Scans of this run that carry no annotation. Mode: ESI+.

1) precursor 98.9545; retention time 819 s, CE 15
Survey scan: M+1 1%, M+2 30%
# m/z  Height
66.277  100.0

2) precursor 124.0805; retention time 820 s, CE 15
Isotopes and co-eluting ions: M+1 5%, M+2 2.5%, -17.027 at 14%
# m/z  Height
82.058  100.0
124.078  72.7

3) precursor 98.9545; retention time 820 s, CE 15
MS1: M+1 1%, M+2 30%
# m/z  Height
98.063  100.0

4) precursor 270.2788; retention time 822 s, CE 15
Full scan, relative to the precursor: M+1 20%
# m/z  Height
270.280  100.0
241.065  61.1
214.038  47.9
242.069  47.8
184.031  43.4
225.034  42.8
186.024  39.0
138.138  37.0
197.036  36.3
183.140  33.6
213.026  30.4
198.040  28.9
128.988  23.8
210.049  22.9
268.173  22.4
188.085  22.3
76.067  21.6
253.066  19.9
108.076  19.3
142.068  19.3
258.193  18.0
218.134  17.7
213.035  17.1
102.090  17.0
200.090  16.3
197.133  16.0
263.740  15.6
240.057  15.3

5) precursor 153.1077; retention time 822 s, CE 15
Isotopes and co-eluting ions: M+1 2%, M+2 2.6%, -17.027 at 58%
# m/z  Height
112.082  100.0
72.074  94.2
110.074  94.2
136.077  92.3
104.005  82.7
143.961  78.9
98.065  76.9
98.071  75.0
128.057  61.5
153.106  53.9
96.062  45.9
111.959  38.5

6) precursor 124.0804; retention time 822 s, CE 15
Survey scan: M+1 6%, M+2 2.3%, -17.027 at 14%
# m/z  Height
124.082  100.0
96.073  39.5
107.051  39.5
81.038  32.7
111.087  25.0
83.053  18.3

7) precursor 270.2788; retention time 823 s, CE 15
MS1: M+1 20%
# m/z  Height
270.277  100.0
241.068  48.9
213.032  47.5
243.064  46.2
197.039  45.9
242.068  37.4
225.037  36.1
186.026  33.9
226.038  26.6
198.041  25.0
214.037  23.3
213.039  22.8
184.026  21.8
253.068  21.8
187.148  20.3
158.152  18.7
185.034  18.7
227.046  18.4
152.055  18.2
132.949  17.4
178.072  15.8
215.029  15.2
173.074  14.9
183.984  14.9
240.056  14.6
140.052  14.2
211.053  14.2
239.083  14.2

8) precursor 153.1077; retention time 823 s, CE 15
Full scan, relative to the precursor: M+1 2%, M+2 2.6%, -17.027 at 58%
# m/z  Height
153.108  100.0
111.089  84.5
95.053  70.4
136.082  53.5
112.080  52.1
110.077  45.1
98.064  38.0
72.931  31.0
96.061  29.6
114.097  26.8
111.099  22.5
113.958  21.1

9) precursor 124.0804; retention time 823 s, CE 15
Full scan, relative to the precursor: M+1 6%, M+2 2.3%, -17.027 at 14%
# m/z  Height
124.081  100.0
107.051  27.1
82.057  24.6
59.634  15.3

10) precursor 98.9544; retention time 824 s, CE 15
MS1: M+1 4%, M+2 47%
# m/z  Height
60.378  100.0

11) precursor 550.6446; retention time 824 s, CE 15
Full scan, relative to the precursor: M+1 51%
# m/z  Height
550.645  100.0
298.350  7.5
298.342  3.5
311.112  1.6
299.353  1.5
221.226  1.1
408.235  1.1
223.882  1.1
171.133  1.0
521.848  1.0
438.446  1.0
227.194  1.0
143.083  0.9
318.103  0.9
334.688  0.8
522.021  0.8
505.346  0.7
454.487  0.7
522.463  0.7
154.923  0.7
491.236  0.7
318.795  0.7
328.013  0.7
445.882  0.7
321.231  0.6
534.943  0.6
229.794  0.5
352.210  0.5

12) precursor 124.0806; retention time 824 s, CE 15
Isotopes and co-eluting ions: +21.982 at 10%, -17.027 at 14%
# m/z  Height
124.084  100.0
70.438  52.2
85.077  45.1
54.767  30.4

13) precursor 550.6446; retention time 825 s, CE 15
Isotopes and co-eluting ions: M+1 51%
# m/z  Height
550.646  100.0
298.354  3.7
298.346  3.2
404.401  2.0
227.198  1.5
431.423  1.3
241.153  1.0
535.273  1.0
479.225  0.8
286.839  0.7
299.353  0.7
233.190  0.7
246.080  0.7
310.022  0.7
328.816  0.6
362.964  0.6
370.864  0.6
386.968  0.6
306.133  0.6
282.195  0.6
326.198  0.6
416.180  0.6
525.323  0.6
428.194  0.5
186.115  0.5
251.214  0.5

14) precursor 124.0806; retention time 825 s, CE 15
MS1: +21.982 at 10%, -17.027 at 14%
# m/z  Height
124.082  100.0
95.052  32.0

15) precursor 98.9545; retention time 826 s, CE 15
# m/z  Height
60.129  100.0
93.403  61.3

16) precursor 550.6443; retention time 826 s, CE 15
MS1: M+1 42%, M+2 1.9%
# m/z  Height
550.645  100.0
298.348  7.7
383.851  3.0
299.348  1.8
299.357  1.8
472.573  1.5
483.553  1.3
298.717  1.2
547.304  1.1
313.773  1.0
327.731  1.0
407.095  1.0
435.144  0.9
211.141  0.9
110.055  0.9
387.098  0.9
323.196  0.8
524.094  0.8
326.386  0.8
440.208  0.8
416.697  0.8
405.052  0.7
253.987  0.7
278.117  0.7
311.297  0.6
467.272  0.6
536.532  0.6
225.045  0.6

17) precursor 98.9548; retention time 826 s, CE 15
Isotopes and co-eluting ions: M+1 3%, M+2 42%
# m/z  Height
77.882  100.0
60.226  94.1

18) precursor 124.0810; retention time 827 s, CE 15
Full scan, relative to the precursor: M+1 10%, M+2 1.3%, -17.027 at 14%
# m/z  Height
82.057  100.0
124.079  45.7
82.053  15.4
111.083  11.6

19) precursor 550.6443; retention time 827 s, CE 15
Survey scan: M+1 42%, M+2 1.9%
# m/z  Height
550.645  100.0
298.347  7.8
299.350  3.0
347.203  1.4
512.951  1.3
370.188  1.2
516.527  1.1
334.121  1.0
443.425  1.0
85.096  1.0
177.125  0.9
227.201  0.9
481.237  0.7
525.101  0.7
300.352  0.7
167.003  0.7
408.498  0.7
440.943  0.6
324.043  0.6
135.028  0.6
133.078  0.6
474.246  0.6
504.132  0.6
300.292  0.5
472.825  0.5

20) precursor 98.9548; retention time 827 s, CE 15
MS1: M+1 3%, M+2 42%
# m/z  Height
73.652  100.0

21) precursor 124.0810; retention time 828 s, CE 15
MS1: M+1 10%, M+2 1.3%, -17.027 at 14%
# m/z  Height
84.056  100.0
59.000  35.1
67.030  24.0

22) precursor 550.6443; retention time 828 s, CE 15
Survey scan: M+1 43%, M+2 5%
# m/z  Height
550.645  100.0
298.348  9.0
296.340  2.0
363.405  1.4
491.299  0.9
430.127  0.9
464.964  0.8
252.148  0.8
492.471  0.8
299.249  0.7
211.055  0.7
299.342  0.7
265.848  0.7
533.442  0.7
441.316  0.7
513.267  0.7
112.068  0.6
198.114  0.6
436.184  0.6
439.198  0.6
209.818  0.6
386.833  0.6
416.423  0.6
470.304  0.6
79.046  0.6
201.795  0.6
302.372  0.6
347.196  0.6

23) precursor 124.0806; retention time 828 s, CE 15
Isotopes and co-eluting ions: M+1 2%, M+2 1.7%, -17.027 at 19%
# m/z  Height
54.027  100.0
111.083  88.0
124.079  78.7
97.068  60.0

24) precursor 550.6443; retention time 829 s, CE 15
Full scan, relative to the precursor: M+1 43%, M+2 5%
# m/z  Height
550.645  100.0
298.352  4.4
298.345  3.4
299.357  2.0
485.404  1.6
296.334  1.3
548.695  1.3
81.063  1.2
230.099  1.1
59.901  1.0
399.736  0.9
144.022  0.9
387.027  0.9
416.788  0.9
299.351  0.9
310.876  0.9
378.822  0.9
421.689  0.9
477.107  0.9
544.312  0.8
397.682  0.7
295.176  0.7
162.912  0.7
505.342  0.7
289.291  0.7
458.730  0.6
296.969  0.6
331.175  0.6

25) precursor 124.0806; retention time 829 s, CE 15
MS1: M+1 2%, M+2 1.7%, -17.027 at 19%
# m/z  Height
111.071  100.0
124.080  86.4

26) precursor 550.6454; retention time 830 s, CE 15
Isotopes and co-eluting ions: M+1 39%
# m/z  Height
550.645  100.0
298.346  7.0
296.332  1.9
214.115  1.9
299.354  1.8
529.969  1.3
490.768  1.3
449.109  1.2
426.313  1.2
227.198  1.0
439.213  1.0
515.176  0.9
435.900  0.9
131.048  0.9
495.444  0.9
463.887  0.8
444.890  0.7
297.330  0.7
377.953  0.7
311.294  0.7
343.332  0.7
233.093  0.6
534.603  0.6
403.741  0.6
241.153  0.6
295.262  0.6
363.205  0.5
475.542  0.5

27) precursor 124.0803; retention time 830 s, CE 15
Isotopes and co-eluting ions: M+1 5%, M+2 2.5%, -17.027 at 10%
# m/z  Height
71.582  100.0
59.052  77.6
65.470  45.5

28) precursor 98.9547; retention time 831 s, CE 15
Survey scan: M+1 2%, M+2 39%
# m/z  Height
75.724  100.0

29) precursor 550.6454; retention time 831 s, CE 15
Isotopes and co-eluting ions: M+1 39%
# m/z  Height
550.645  100.0
298.351  4.9
298.342  2.0
341.052  1.1
430.809  1.0
297.335  1.0
325.215  1.0
538.831  1.0
345.303  1.0
97.095  0.9
286.736  0.8
518.167  0.8
417.217  0.8
491.237  0.8
229.125  0.8
296.321  0.8
369.893  0.8
503.221  0.7
197.018  0.7
227.197  0.7
343.851  0.6
199.032  0.6
215.081  0.6
280.063  0.6
503.366  0.6
305.170  0.6
396.274  0.6

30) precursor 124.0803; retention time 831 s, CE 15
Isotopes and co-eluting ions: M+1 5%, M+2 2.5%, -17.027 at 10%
# m/z  Height
84.074  100.0
111.072  81.8

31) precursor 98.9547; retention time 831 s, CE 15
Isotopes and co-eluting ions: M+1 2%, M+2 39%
# m/z  Height
82.497  100.0

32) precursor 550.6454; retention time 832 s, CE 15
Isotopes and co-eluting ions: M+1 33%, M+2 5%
# m/z  Height
550.646  100.0
298.349  5.3
420.454  3.0
227.197  2.5
510.707  2.0
311.291  2.0
313.827  1.8
542.602  1.7
98.090  1.7
511.529  1.6
405.967  1.6
351.682  1.6
83.079  1.5
175.107  1.5
363.268  1.5
418.321  1.4
269.097  1.4
352.928  1.3
453.989  1.3
436.229  1.2
284.267  1.1
466.487  1.1
484.066  1.1
536.494  1.1
95.081  1.1
269.194  1.0
89.052  1.0
173.094  1.0

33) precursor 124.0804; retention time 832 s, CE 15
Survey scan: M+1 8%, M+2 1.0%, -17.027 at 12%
# m/z  Height
85.076  100.0
98.065  79.1
109.060  65.1
118.784  62.8

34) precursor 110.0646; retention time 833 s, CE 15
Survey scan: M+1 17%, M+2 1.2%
# m/z  Height
110.065  100.0
98.346  21.7

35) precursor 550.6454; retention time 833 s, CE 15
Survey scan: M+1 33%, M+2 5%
# m/z  Height
550.645  100.0
298.346  6.8
406.145  2.1
427.418  1.5
482.900  1.4
421.270  1.4
227.199  1.3
105.026  1.2
425.794  1.2
201.107  1.2
149.087  1.1
511.291  1.1
408.787  1.0
504.144  1.0
380.315  1.0
397.156  1.0
408.815  0.9
298.163  0.9
334.129  0.9
413.183  0.9
489.498  0.9
196.015  0.8
476.792  0.8
464.228  0.8
523.893  0.8
482.238  0.7
544.148  0.7
477.852  0.6

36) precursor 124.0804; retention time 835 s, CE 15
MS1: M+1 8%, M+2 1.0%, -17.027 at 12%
# m/z  Height
124.079  100.0
67.032  59.7
96.049  53.2
109.070  45.2

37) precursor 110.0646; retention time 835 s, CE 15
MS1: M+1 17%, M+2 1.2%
# m/z  Height
70.059  100.0
110.064  53.3
98.971  20.3

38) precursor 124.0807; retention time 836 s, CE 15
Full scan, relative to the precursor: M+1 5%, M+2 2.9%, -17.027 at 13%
# m/z  Height
124.079  100.0
72.125  44.4
93.798  26.0
103.205  24.9
107.055  24.9
111.086  22.0
79.559  10.4

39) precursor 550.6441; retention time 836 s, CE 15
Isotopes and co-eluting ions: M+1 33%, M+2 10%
# m/z  Height
550.643  100.0
227.198  2.9
298.346  2.4
445.228  1.5
335.192  1.4
268.090  1.4
299.351  1.3
255.903  1.2
340.757  1.2
258.799  1.2
453.803  1.2
285.095  1.1
421.354  1.1
426.974  1.1
310.324  1.0
128.154  1.0
387.174  1.0
255.223  1.0
463.130  1.0
418.338  0.9
278.288  0.9
285.248  0.9
289.851  0.9
381.270  0.9
100.070  0.8
167.005  0.8
295.204  0.8
320.162  0.8

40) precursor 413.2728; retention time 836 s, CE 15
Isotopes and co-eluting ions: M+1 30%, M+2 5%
# m/z  Height
413.270  100.0
386.135  23.9
81.062  17.0
189.013  15.8
211.114  15.8
326.966  14.3
91.865  13.9
295.096  13.9
371.188  13.9
151.996  13.5
178.127  12.7
343.174  12.7
340.301  12.0
347.076  11.6
302.147  10.0
395.194  10.0
128.057  8.9
276.047  8.9
342.235  8.9
184.042  8.5
220.886  8.5
247.037  8.5
294.161  8.1
367.098  8.1
259.155  7.3
137.101  6.9
224.001  6.6
363.912  6.2

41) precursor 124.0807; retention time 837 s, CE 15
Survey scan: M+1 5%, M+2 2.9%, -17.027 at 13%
# m/z  Height
124.079  100.0
110.065  77.1
83.053  47.7
122.087  41.7

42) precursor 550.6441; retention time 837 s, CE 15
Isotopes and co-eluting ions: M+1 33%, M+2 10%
# m/z  Height
550.644  100.0
298.348  6.6
299.350  2.6
216.086  2.0
343.830  1.4
267.080  1.3
81.063  1.2
543.198  1.2
265.038  1.1
505.169  1.1
487.871  1.0
398.987  1.0
404.208  1.0
281.224  0.9
299.259  0.9
147.076  0.9
534.503  0.9
462.017  0.8
181.101  0.8
190.926  0.7
353.219  0.7
270.889  0.7
325.129  0.7
187.049  0.7
195.883  0.7
447.451  0.7
126.835  0.6
227.194  0.6

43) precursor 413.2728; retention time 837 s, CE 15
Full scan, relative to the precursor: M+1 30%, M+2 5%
# m/z  Height
413.275  100.0
278.057  40.5
129.047  33.3
107.079  30.6
302.146  30.1
125.053  25.7
355.239  25.7
319.241  24.6
222.157  24.0
341.126  24.0
121.023  23.0
327.782  23.0
331.896  19.1
124.916  16.9
301.218  16.4
297.277  15.9
311.326  15.9
307.266  15.3
282.095  14.8
113.053  14.2
167.886  13.7
369.270  13.1
164.008  13.1
304.078  12.0
332.753  11.5
246.121  10.9
93.065  10.7
401.951  10.4

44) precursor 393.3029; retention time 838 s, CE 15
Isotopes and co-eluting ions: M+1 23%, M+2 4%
# m/z  Height
393.302  100.0
273.259  22.2
70.038  17.2
225.065  15.2
71.975  13.0
86.110  12.5
150.022  12.2
270.813  10.7
311.171  10.6
211.082  10.5
254.140  10.2
213.079  9.0
219.924  9.0
267.109  8.2
241.877  7.2
342.866  7.2
267.990  6.7
284.225  6.5
295.217  6.2
72.878  5.5
209.849  5.5
338.329  5.5
206.159  5.2
212.123  5.2
309.247  5.2
310.020  5.0
189.097  4.7
324.888  4.7

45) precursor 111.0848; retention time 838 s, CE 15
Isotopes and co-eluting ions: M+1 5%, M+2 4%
# m/z  Height
84.939  100.0
96.051  29.9

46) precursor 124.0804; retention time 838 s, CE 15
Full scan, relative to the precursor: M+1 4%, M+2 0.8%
# m/z  Height
124.081  100.0
80.040  42.4
53.633  22.4

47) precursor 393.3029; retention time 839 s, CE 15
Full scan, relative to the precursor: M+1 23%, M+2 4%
# m/z  Height
393.302  100.0
121.969  27.1
150.020  24.2
122.029  23.8
315.302  17.9
293.184  16.2
137.089  15.8
297.187  13.7
217.115  13.3
282.108  13.3
84.073  12.9
213.031  11.7
244.139  11.2
342.203  11.2
179.112  10.4
304.832  10.0
187.088  9.2
218.902  8.3
282.173  8.3
287.087  8.3
351.308  8.3
329.405  7.1
333.003  7.1
149.020  6.2
197.990  6.2

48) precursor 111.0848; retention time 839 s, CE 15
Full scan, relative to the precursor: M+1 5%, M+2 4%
# m/z  Height
111.087  100.0
71.060  62.8
111.082  34.4
77.031  25.0

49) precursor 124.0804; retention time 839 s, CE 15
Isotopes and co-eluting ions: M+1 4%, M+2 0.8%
# m/z  Height
107.054  100.0
111.071  90.7
124.082  81.2
83.053  71.9

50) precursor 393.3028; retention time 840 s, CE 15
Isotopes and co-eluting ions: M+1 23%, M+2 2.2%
# m/z  Height
393.304  100.0
374.076  36.9
258.748  25.2
163.092  21.3
150.020  15.5
146.898  15.1
201.158  14.7
131.082  14.4
84.950  13.1
113.053  12.4
341.072  12.4
289.702  11.2
306.922  11.2
184.053  10.1
123.927  9.3
277.126  8.9
110.946  8.5
157.093  8.5
216.087  7.8
119.864  7.4
191.978  7.4
166.050  7.0
199.162  6.6
353.183  6.6
56.001  5.8
241.764  5.8
313.173  5.8
68.042  5.4

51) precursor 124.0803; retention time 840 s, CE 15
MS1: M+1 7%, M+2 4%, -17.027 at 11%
# m/z  Height
124.076  100.0
84.074  38.1

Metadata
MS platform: Waters SYNAPT G2-S
